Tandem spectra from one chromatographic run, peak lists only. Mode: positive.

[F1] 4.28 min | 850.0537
#peak_mz	rel_int
223.1286	28
237.1733	30
343.1346	28
597.9913	30
620.8817	27
624.9998	53
630.9499	29
654.7420	25
668.8322	25
674.9404	37
720.6911	28
735.7617	40
767.3188	34
807.9935	100
808.0647	51
808.5683	46
808.9961	29
847.4236	43

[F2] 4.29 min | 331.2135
#peak_mz	rel_int
124.0091	20
145.0989	14
172.9516	16
177.0748	17
183.8793	14
191.9161	18
204.8773	17
209.0375	20
221.9232	18
246.9518	20
250.9147	16
254.1502	14
259.0728	18
271.9272	17
315.8850	14
316.9153	17
329.1902	29
331.2103	100

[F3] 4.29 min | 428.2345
#peak_mz	rel_int
55.0043	13
133.0928	20
168.1071	14
168.9546	15
219.1950	15
230.7348	14
235.0875	13
252.9617	16
290.1592	13
294.8772	15
303.2684	15
312.1571	15
320.3935	15
369.8789	13
396.6827	14
425.1871	15
425.2189	13
428.2299	100

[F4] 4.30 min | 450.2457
#peak_mz	rel_int
89.0725	11
144.0794	19
175.0624	9
194.1144	7
210.1151	10
212.1047	9
311.0153	10
323.2248	7
330.9095	10
333.1398	8
339.2854	7
354.2242	7
361.0518	11
367.2806	7
412.2891	9
440.5325	12
447.7365	10
450.2455	100

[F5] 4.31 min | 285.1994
#peak_mz	rel_int
146.9484	29
167.1073	25
184.1107	87
185.1187	100
185.9063	30
192.0016	39
197.1431	34
198.9237	29
212.1212	31
212.1415	58
213.1452	28
224.9279	27
226.1474	45
240.1752	79
241.1840	38
270.9172	26
272.0946	28
285.1980	76

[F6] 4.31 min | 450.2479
#peak_mz	rel_int
166.0875	13
281.9025	15
313.9742	13
327.8716	12
329.8278	10
359.3859	12
359.8652	11
364.8245	12
365.8440	11
369.8444	11
391.9716	10
396.4687	17
407.3574	11
419.1471	10
427.7271	12
447.2921	10
447.7469	10
450.2444	100

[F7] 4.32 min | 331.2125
#peak_mz	rel_int
73.9055	73
129.0574	58
133.0767	48
143.0873	62
162.9501	65
171.9584	98
174.9150	75
190.9028	85
212.9171	94
226.1265	100
239.1236	87
240.1835	96
242.8808	48
302.7176	77
328.1167	50
329.1964	90
329.2244	54

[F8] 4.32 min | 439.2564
#peak_mz	rel_int
107.9682	27
126.0923	31
133.0865	100
134.0912	28
177.1110	55
225.0384	25
280.2674	28
325.0235	49
342.7918	29
346.0348	42
354.8650	27
368.4563	29
369.8942	47
371.9181	27
375.2071	33
376.0788	27
389.3674	30
437.1927	26

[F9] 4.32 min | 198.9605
#peak_mz	rel_int
101.9516	23
105.0699	26
116.9859	27
120.9559	26
121.9521	25
122.9498	48
122.9729	23
132.9069	23
136.9782	24
138.9653	56
140.9584	29
142.9230	29
144.0818	25
156.9673	100
158.9745	62
174.9782	28
175.9721	26
179.0587	33

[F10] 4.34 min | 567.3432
#peak_mz	rel_int
115.9677	22
133.0905	23
164.9173	31
265.1110	28
292.1595	22
297.0994	19
342.2429	20
368.8461	21
410.8476	22
423.8584	19
430.8405	23
455.8184	27
459.4331	25
477.3687	19
490.2214	17
500.0174	27
526.1772	21
567.3389	100

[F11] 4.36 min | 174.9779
#peak_mz	rel_int
88.9599	27
97.9602	52
107.0829	31
116.9342	53
117.9480	37
120.9454	35
121.0308	44
124.9685	36
130.0701	40
136.9526	56
136.9992	40
138.9529	40
139.9596	50
154.9399	41
156.9588	41
157.0867	30
157.9610	35
174.9750	100

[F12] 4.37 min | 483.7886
#peak_mz	rel_int
133.0853	22
144.0771	100
150.0748	24
197.1460	21
241.0450	22
251.0819	29
263.1089	25
289.9492	21
337.2649	22
338.4026	25
375.2072	23
399.7013	23
412.2731	23
430.2997	21
446.3289	29
453.4803	25
470.2942	22
482.2168	23

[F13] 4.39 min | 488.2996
#peak_mz	rel_int
133.0859	65
178.1173	80
185.0092	62
242.8933	60
262.9411	58
303.0710	98
328.1925	73
328.8419	73
334.9879	62
366.8613	78
370.8634	69
375.8436	65
384.9541	100
402.8509	69
410.8589	80
419.1024	60
429.8622	71
460.3894	73

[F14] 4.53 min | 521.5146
#peak_mz	rel_int
124.0824	32
177.1173	34
328.3946	34
377.0678	34
418.3287	31
424.9781	32
433.4805	33
442.4814	100
451.4935	31
451.9982	41
464.8416	32
467.8244	32
479.4935	31
480.4756	33
480.9895	41
498.4877	35
499.5017	34
503.9955	34

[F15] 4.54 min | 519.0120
#peak_mz	rel_int
359.4276	38
361.1806	25
371.8723	29
393.4352	29
410.0414	31
424.4900	27
442.4924	44
443.0078	33
451.4903	24
469.4746	30
472.9222	27
480.9808	27
481.9590	31
497.5109	26
498.4957	100
500.2581	28
503.2764	26
507.5094	29

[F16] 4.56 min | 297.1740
#peak_mz	rel_int
105.0761	59
134.9476	74
140.9928	61
143.0016	65
178.9230	65
183.1164	65
184.1110	91
207.9197	62
209.1441	79
212.1394	98
214.1532	67
226.1595	59
227.1453	68
235.1608	79
240.1754	100
248.8885	68
252.8764	70
254.1918	70

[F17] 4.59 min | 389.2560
#peak_mz	rel_int
125.0130	6
131.0025	6
149.0255	10
188.9910	7
205.1282	6
215.1272	6
230.9315	9
233.0627	6
268.8510	6
296.1604	6
306.0164	6
307.8959	7
318.9076	9
324.1918	6
331.2066	6
354.3367	7
369.2555	7
389.2505	100

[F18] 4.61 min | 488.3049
#peak_mz	rel_int
206.1411	72
264.1557	67
299.8983	72
310.9028	72
321.1133	67
330.3339	72
348.8541	100
358.9369	79
360.4052	74
360.8814	77
382.8596	69
387.8449	80
395.8307	66
408.2655	70
411.8040	64
423.0636	64
428.8503	66
486.7724	72

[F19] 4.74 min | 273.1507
#peak_mz	rel_int
117.9393	100
122.0444	80
151.1055	95
154.9314	75
166.9144	85
175.1546	75
187.1050	73
195.9238	83
201.1370	95
213.9231	92
214.9461	73
215.1504	82
222.1457	75
223.1554	77
227.1302	88
245.1473	72
253.0694	73
253.1549	72

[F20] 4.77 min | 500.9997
#peak_mz	rel_int
67.0324	84
110.0254	74
135.0540	92
164.1057	88
234.1791	76
324.8336	76
333.3398	70
344.8956	86
377.8605	82
407.4580	78
409.8923	70
427.1143	90
428.0979	72
447.0693	72
456.0014	100
473.0304	90
497.9771	92
499.3059	72

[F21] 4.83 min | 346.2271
#peak_mz	rel_int
95.0839	36
102.0662	37
114.0511	31
133.1066	39
149.0234	31
158.1197	34
172.0655	28
174.0806	85
174.1053	28
200.9141	34
209.9854	32
230.1393	100
230.1645	32
244.1294	48
270.8649	24
286.1895	25
312.9384	28
325.1672	34

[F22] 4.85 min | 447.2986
#peak_mz	rel_int
109.1025	8
158.0987	11
164.9149	11
205.0370	8
213.1700	7
222.1963	8
227.1514	8
252.0479	7
287.1331	7
293.2323	8
309.2491	9
327.0759	8
341.1579	8
355.2178	9
382.0933	13
391.1922	9
414.3125	8
447.2921	100

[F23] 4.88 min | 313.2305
#peak_mz	rel_int
157.9060	53
170.9812	52
182.0912	44
183.1056	44
185.1218	100
192.9073	42
198.1253	56
200.1418	48
212.1482	48
224.9131	83
233.0596	47
236.0712	66
240.1682	44
258.0232	49
258.8959	60
268.2079	46
276.9488	47
294.9262	54

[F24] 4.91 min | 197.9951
#peak_mz	rel_int
66.0307	28
97.9897	25
104.9108	32
120.9526	53
122.9485	71
123.0447	25
133.0836	29
134.9013	35
134.9429	25
138.9531	100
140.9551	35
156.9648	31
157.9737	34
158.9707	43
159.9709	35
170.0974	31
174.9737	65
176.9742	25

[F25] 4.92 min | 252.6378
#peak_mz	rel_int
106.0637	33
128.9624	42
129.0709	33
147.0810	39
167.0764	39
168.9389	41
179.0666	42
185.1471	36
186.1098	38
192.9652	36
193.9230	37
194.9109	40
195.9432	35
204.0007	36
218.8915	44
222.1336	40
234.9452	100
235.9334	33

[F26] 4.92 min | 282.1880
#peak_mz	rel_int
96.9384	14
101.8933	13
119.9601	12
143.0205	12
174.7912	14
176.0644	16
182.8389	12
184.1149	100
192.8823	14
199.1349	15
210.1304	13
212.1248	17
212.1457	22
213.1435	13
221.0434	20
224.9188	12
229.0056	15
238.8804	15

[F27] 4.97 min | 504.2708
#peak_mz	rel_int
161.0324	31
181.1180	20
217.0667	24
231.0251	20
242.1771	22
253.1801	27
279.2121	21
334.6708	24
367.1546	20
405.1229	20
408.7845	20
419.3589	21
430.0847	45
438.3419	24
442.7952	26
487.2557	21
495.2976	22
504.2632	100

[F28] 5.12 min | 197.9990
#peak_mz	rel_int
84.0694	33
110.0127	27
112.0175	33
113.9384	29
115.0543	32
116.9729	38
120.9542	50
120.9946	29
121.9499	27
129.0734	30
132.0821	38
138.9562	96
147.0014	31
154.9684	34
156.9635	82
156.9843	32
158.9756	32
174.9740	100

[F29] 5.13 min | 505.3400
#peak_mz	rel_int
133.0905	12
139.0076	8
164.9250	9
236.1629	9
237.0476	8
257.0553	10
311.0539	9
331.1448	8
335.1808	8
362.1834	9
402.2358	8
408.6559	8
461.2864	8
463.8291	11
464.8112	8
486.2502	8
503.2626	8
505.3355	100

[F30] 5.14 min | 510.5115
#peak_mz	rel_int
158.0860	69
161.1194	74
175.1151	68
289.1295	66
306.9117	86
358.9747	92
363.2485	63
392.8548	78
423.8010	66
435.7706	65
440.2693	92
444.3253	68
449.9479	69
450.0619	92
467.0667	72
474.2721	68
508.2643	100
508.3296	78

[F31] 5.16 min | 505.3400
#peak_mz	rel_int
166.0567	5
216.9348	5
219.0123	5
240.1095	8
265.1401	6
277.1793	6
330.1640	6
344.7513	5
352.7983	6
365.3987	6
416.9293	6
434.9152	5
464.8755	5
473.2465	6
473.3721	5
486.2574	8
488.2844	5
505.3332	100

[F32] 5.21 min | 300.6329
#peak_mz	rel_int
105.0728	45
109.1045	62
110.1088	41
167.0070	42
168.9287	43
183.1244	42
187.1458	42
201.0918	44
210.0862	43
216.0768	40
217.0961	39
222.1267	42
231.1310	47
244.1302	100
244.1666	41
253.1422	51
262.1373	39

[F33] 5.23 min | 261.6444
#peak_mz	rel_int
95.0882	45
105.0728	43
113.9904	46
132.0614	54
134.0818	58
145.9968	45
159.1186	46
184.0842	50
192.0870	48
196.0825	52
199.0956	45
204.1286	49
216.9640	49
222.1425	100
223.1047	47
223.1522	48
224.1106	45
253.1325	45

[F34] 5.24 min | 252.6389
#peak_mz	rel_int
110.9981	75
146.1074	72
158.0934	79
159.1268	100
174.0893	75
176.0895	90
177.0879	89
190.0841	84
192.0980	89
196.1772	75
211.0623	85
213.9296	75
214.8642	82
223.1344	80
231.1343	89
238.0966	84
241.1931	74
247.0360	97

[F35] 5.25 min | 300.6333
#peak_mz	rel_int
128.0711	26
142.1287	28
159.0834	26
161.1434	30
172.0235	26
175.0728	29
187.0857	30
195.0804	28
198.1110	28
204.8770	28
213.1376	27
214.0946	27
218.8501	32
222.1335	26
225.1635	33
226.1164	28
244.1313	100
253.1355	30

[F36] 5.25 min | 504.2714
#peak_mz	rel_int
131.0501	61
176.1542	68
250.1668	74
277.1537	58
279.1207	68
335.1076	56
337.1803	61
340.3196	65
377.1986	62
391.1953	74
429.2345	73
436.2398	61
445.3953	70
472.2594	64
486.2567	100
488.2575	67
489.2915	64
502.2313	58

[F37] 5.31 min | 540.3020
#peak_mz	rel_int
102.0241	34
108.1442	30
262.2510	100
263.2579	29
272.0161	29
310.1913	34
348.9922	34
360.3982	36
377.2380	34
377.9639	38
395.4789	31
404.9832	28
411.8127	31
427.2214	28
433.9242	31
434.8533	34
441.9878	31
474.2694	31

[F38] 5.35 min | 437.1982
#peak_mz	rel_int
171.1087	24
183.0678	43
194.8084	26
251.0599	24
251.1072	25
253.9727	27
265.0107	27
286.1380	34
302.0360	27
303.1162	24
309.7462	25
343.8504	25
359.8919	27
362.8430	30
363.1843	23
371.9874	34
381.2029	23
437.1939	100

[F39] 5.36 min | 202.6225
#peak_mz	rel_int
101.9497	67
121.1031	74
127.0014	72
128.9852	72
130.0679	67
133.0424	74
134.9424	81
149.0380	100
152.9510	76
157.0269	71
162.1255	86
162.8460	78
180.9307	72
183.0697	67
188.9801	66
190.1283	66
195.0724	69
201.0790	93

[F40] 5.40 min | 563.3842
#peak_mz	rel_int
107.9662	7
136.0528	6
205.1966	6
235.8787	5
283.0224	14
286.1155	6
291.1638	5
408.9420	6
434.5130	6
442.4942	7
460.7869	6
464.8846	5
465.2794	5
467.0886	6
515.1060	6
558.6774	7
561.3421	7
563.3763	100

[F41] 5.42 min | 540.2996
#peak_mz	rel_int
94.0659	17
117.0882	15
176.1096	16
221.1709	17
245.2325	16
250.1823	16
262.2520	100
263.1413	15
263.2561	56
284.9686	17
302.0775	19
320.9782	19
326.1155	16
331.1849	16
389.8549	15
395.4745	30
445.2071	16
470.4670	17

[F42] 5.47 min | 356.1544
#peak_mz	rel_int
84.9972	40
107.0829	38
110.0087	39
156.0383	38
177.0458	32
194.0895	35
215.1885	35
219.0861	37
221.1087	41
246.1113	34
247.1333	34
272.8772	34
276.1313	100
282.9128	37
284.8678	36
313.1462	39
316.8977	33
331.0327	34

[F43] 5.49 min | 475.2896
#peak_mz	rel_int
158.0660	22
200.0539	22
202.9362	21
243.1725	25
249.1083	27
250.1787	32
261.9576	21
268.1856	25
311.1698	24
312.3260	23
341.0401	23
361.9980	25
363.8179	23
416.7953	22
419.8973	29
434.4257	26
438.9216	22
475.2921	100

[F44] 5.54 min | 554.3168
#peak_mz	rel_int
98.9833	31
108.0779	33
117.0699	29
119.0856	31
218.9507	37
253.1456	33
260.2497	33
262.0415	35
275.2589	37
276.2703	100
318.8601	28
319.1161	31
326.0257	40
395.4789	39
438.3049	34
458.8578	28
491.2491	35
519.0207	38

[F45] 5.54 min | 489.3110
#peak_mz	rel_int
149.1328	76
220.9342	81
290.8752	71
298.0782	78
334.8788	80
344.8329	73
350.9320	80
361.8770	93
368.8925	78
392.3543	100
407.3577	81
413.3610	75
417.2345	76
426.8059	75
428.8502	97
429.8573	78
444.7873	75
457.9629	98

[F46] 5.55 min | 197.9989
#peak_mz	rel_int
90.0880	24
101.9497	19
113.9661	34
116.9773	33
120.9520	46
122.9477	27
133.0676	30
136.9527	29
138.9521	27
140.9589	28
142.0513	30
156.9678	100
158.9659	44
166.9557	20
172.1073	21
174.9713	30
176.9770	20
194.9974	24

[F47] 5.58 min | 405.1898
#peak_mz	rel_int
91.0501	11
108.0199	22
126.0298	10
231.1431	11
257.1351	10
262.2496	46
263.2588	14
281.0977	12
292.1799	11
326.8380	11
328.9391	10
332.0261	24
335.1516	10
350.0395	100
351.0421	14
368.0562	19
373.8088	12
402.2757	12

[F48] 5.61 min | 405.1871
#peak_mz	rel_int
94.0677	47
154.0555	32
185.1186	33
200.1642	36
228.0730	35
245.2220	31
251.0943	31
262.2572	57
263.2592	67
306.1624	31
316.8974	34
332.0260	53
350.0409	100
351.0461	35
368.0511	46
385.2076	31
392.0424	32
403.2631	38

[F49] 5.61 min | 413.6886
#peak_mz	rel_int
94.0658	47
107.0498	43
124.0069	44
127.0462	38
133.0858	38
134.9822	40
140.1456	39
225.1458	35
231.0735	37
245.2531	38
262.2547	100
278.1090	43
305.9535	44
322.9970	68
358.1642	39
365.8705	56
384.0572	40
393.2256	39

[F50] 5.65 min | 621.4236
#peak_mz	rel_int
123.0779	10
135.0378	11
135.0540	8
232.9047	8
235.8573	8
276.0553	9
329.2174	8
370.8865	8
374.8373	9
381.1950	7
429.5280	12
449.2603	10
467.1014	8
504.7196	9
553.0792	8
561.5506	9
619.1822	7
621.4155	100

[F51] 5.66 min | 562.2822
#peak_mz	rel_int
133.0653	23
156.0433	22
172.0890	37
239.0930	25
241.0852	26
276.9323	31
283.0222	100
288.9199	21
295.0893	25
301.0441	24
303.1854	22
334.8605	28
339.8760	29
347.1714	22
350.2723	23
370.1318	25
418.9762	22
454.8291	22

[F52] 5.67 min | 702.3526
#peak_mz	rel_int
105.0679	36
131.0858	31
167.0302	36
175.1284	36
262.2535	100
263.2587	31
280.2110	30
280.2736	67
281.2656	34
285.2206	34
294.1566	35
321.1636	44
344.9695	32
398.7867	39
414.2719	34
466.1942	39
700.3553	33
700.4044	35

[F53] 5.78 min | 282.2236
#peak_mz	rel_int
121.0240	38
121.0613	33
123.0733	34
133.0582	37
150.9415	30
158.9303	39
164.9172	37
181.0536	30
183.0704	30
186.9905	30
196.1215	33
197.1186	78
206.0925	34
210.1236	61
225.1158	31
225.1397	33
264.8840	38
282.2196	100

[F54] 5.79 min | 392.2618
#peak_mz	rel_int
91.0710	32
95.0664	35
119.0833	31
120.0888	36
122.0970	32
133.1018	34
136.9339	35
149.0252	55
196.2080	32
219.1331	34
224.1554	43
260.2327	48
262.2556	100
263.2573	35
321.9057	35
341.1061	34
366.2971	35
372.8974	42

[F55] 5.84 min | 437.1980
#peak_mz	rel_int
45.0700	22
105.0699	22
128.0172	19
133.1065	21
151.0296	27
156.9653	32
193.0786	17
230.0490	17
241.0665	21
260.2787	18
293.1332	19
296.9999	28
303.1228	20
305.0108	17
308.8813	24
311.1872	19
336.1799	17
437.1922	100

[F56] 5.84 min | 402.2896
#peak_mz	rel_int
106.0862	30
117.0763	22
174.0777	100
175.0071	31
176.0856	37
189.1605	21
215.0423	24
230.1378	69
254.9408	24
286.2068	34
287.2036	47
289.1613	27
290.1559	21
297.2263	25
303.1332	23
334.8893	23
342.2624	32
347.1426	22

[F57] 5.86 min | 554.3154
#peak_mz	rel_int
133.0605	16
133.1079	28
141.0565	18
163.1456	15
164.1487	17
171.1736	31
189.1686	17
204.0802	17
233.2264	16
253.1040	17
259.2370	22
276.2683	100
277.2699	23
294.2772	24
315.0858	16
356.1255	15
378.9091	17
418.7230	17

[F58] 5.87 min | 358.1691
#peak_mz	rel_int
137.0223	50
147.0335	95
156.0347	88
194.0960	80
196.1131	66
219.0558	78
220.9439	56
228.0578	71
258.2915	50
275.1177	73
277.1349	94
293.0531	100
311.0676	95
314.1432	61
317.1823	51
339.1897	52
356.1527	61
358.1657	51

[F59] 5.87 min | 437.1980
#peak_mz	rel_int
133.0904	18
207.0937	17
218.0647	22
237.1087	16
267.1010	16
274.8624	21
285.0516	16
293.1739	21
296.1565	16
298.9855	16
303.2647	18
321.1703	16
340.8302	20
380.8565	19
397.2018	16
417.2592	18
435.2593	17
437.1943	100

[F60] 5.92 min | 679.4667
#peak_mz	rel_int
121.1008	17
135.1198	22
150.0943	13
152.1519	15
158.0785	18
163.0604	24
163.1485	15
177.1649	16
193.1561	15
243.2112	20
262.2323	14
346.1646	13
413.2716	15
417.8238	14
435.8122	16
437.1961	14
675.8456	15
679.4587	100

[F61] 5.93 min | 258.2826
#peak_mz	rel_int
91.0538	43
97.0521	44
113.0584	50
118.9182	100
119.0876	50
132.0843	58
133.0895	58
134.0959	62
143.0777	57
145.0461	49
146.0955	42
150.9464	43
165.9386	63
168.9571	44
219.0859	46
220.9132	54
232.0002	49
250.1490	46

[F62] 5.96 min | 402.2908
#peak_mz	rel_int
55.9352	19
122.0993	18
131.0036	17
136.9362	14
147.0304	14
156.0431	18
164.9250	16
172.1399	14
187.0505	15
194.1088	19
200.0826	14
202.0892	16
230.1359	35
260.9695	14
286.2021	100
286.2416	24
286.2835	16
287.2043	38

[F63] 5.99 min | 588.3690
#peak_mz	rel_int
104.1071	100
106.1190	37
119.0680	30
184.0751	84
186.0761	38
245.1129	33
264.2722	29
279.9542	33
318.8384	35
321.0563	32
326.2276	30
367.1469	30
405.2831	73
439.0089	28
470.5096	29
473.7574	30
503.2759	33
525.2532	48

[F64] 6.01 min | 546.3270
#peak_mz	rel_int
104.1070	52
169.0993	32
175.1496	32
184.0772	38
186.0880	32
210.0139	32
279.1211	30
295.7354	34
331.2614	57
381.2333	44
405.3055	96
413.2794	34
427.1516	36
485.2701	32
486.2812	42
490.9990	30
503.2811	100
503.3268	32

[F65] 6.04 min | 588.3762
#peak_mz	rel_int
104.1073	58
184.0732	100
185.0824	19
275.0669	15
278.1985	23
286.1149	14
292.1286	14
320.2649	16
363.7111	15
377.1947	15
418.2995	17
425.1086	17
439.1003	15
476.2166	17
509.7256	15
525.2548	15
575.3487	20
588.3677	45

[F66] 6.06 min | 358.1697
#peak_mz	rel_int
44.9605	58
96.0157	64
147.0338	57
156.0331	60
161.0273	54
165.0271	56
168.8199	63
182.2150	58
187.1320	58
205.1193	65
228.0518	100
268.1396	64
279.0922	64
289.1597	70
294.3645	63
319.8804	55
321.0134	56
340.1471	55

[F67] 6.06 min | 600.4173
#peak_mz	rel_int
104.1070	36
147.0786	20
171.0460	18
255.0392	32
269.2227	19
298.0639	19
305.1473	19
357.1930	19
363.2141	18
371.3000	24
378.8549	22
437.1942	25
444.2075	20
482.8544	25
582.4007	100
583.4123	52
584.0414	18
584.3989	37

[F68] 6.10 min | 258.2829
#peak_mz	rel_int
110.1005	35
111.0507	31
113.0606	35
113.9852	31
118.9210	65
120.9279	38
121.0329	34
125.0086	43
128.9557	35
128.9896	43
132.0479	33
133.0492	35
136.9314	50
150.9475	84
154.9699	37
159.0460	30
168.9549	100
196.0047	30

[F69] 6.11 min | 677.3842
#peak_mz	rel_int
123.1233	29
135.1195	47
145.1047	28
149.1326	36
160.0087	24
163.0626	67
167.1100	25
177.1656	41
243.2088	57
260.7768	25
261.2203	44
262.2241	35
279.2411	26
338.0219	25
353.2701	45
437.1901	100
438.1986	33
440.6788	24

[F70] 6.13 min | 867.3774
#peak_mz	rel_int
117.0914	20
269.0663	22
349.2745	19
383.7872	16
405.7482	20
421.2692	19
449.2010	16
451.2281	16
453.1676	100
454.1706	30
455.1788	22
525.3010	17
590.2681	22
725.0952	20
725.3364	16
739.7731	24
741.3383	23
782.8725	17

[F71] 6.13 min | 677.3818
#peak_mz	rel_int
91.0558	37
109.0276	37
115.0437	37
131.0913	42
140.1433	39
145.0459	39
149.0938	42
153.0961	39
153.1306	61
181.1314	48
187.1458	46
243.2106	88
261.2267	95
265.1369	38
353.2673	39
437.1933	100
438.2099	39
646.3255	52

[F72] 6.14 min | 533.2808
#peak_mz	rel_int
123.1265	13
132.1051	12
169.1022	10
173.0145	11
191.1368	12
221.0673	9
237.1060	10
249.2215	9
322.1846	10
331.1885	9
338.9521	10
359.3409	10
370.8099	11
403.1907	10
423.4327	9
438.1132	11
499.8487	10
533.2734	100

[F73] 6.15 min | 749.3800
#peak_mz	rel_int
118.0713	26
122.0841	22
134.9685	22
140.0798	35
150.0456	21
211.0221	21
277.2669	23
289.1805	29
339.0657	26
437.1966	22
438.1841	24
439.1887	20
470.7951	26
483.6822	22
536.5461	29
570.8614	25
648.3870	21
749.3753	100

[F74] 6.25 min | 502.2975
#peak_mz	rel_int
107.0871	36
121.1074	49
133.1043	35
145.1038	34
148.0870	36
189.1115	39
249.1367	39
277.1443	43
292.0645	36
293.0551	45
344.2122	39
359.8768	59
361.1125	39
361.2728	100
367.1512	37
371.1740	35
392.2005	39
500.2314	35

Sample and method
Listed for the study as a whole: Acropora, Porites
Mass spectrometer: maXis
Preparation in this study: Tissue discs extracted in 70% methanol/30% water; Bruker maXis qTOF, water-acetonitrile gradient with 0.1% formic acid, 0.5 ml/min, positive mode data-dependent MS/MS.
Sample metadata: material: coral or algae tissue disc; method: maXis qTOF positive mode; setting: Flint island; transect sample: D; extract: 70% methanol
Dataset: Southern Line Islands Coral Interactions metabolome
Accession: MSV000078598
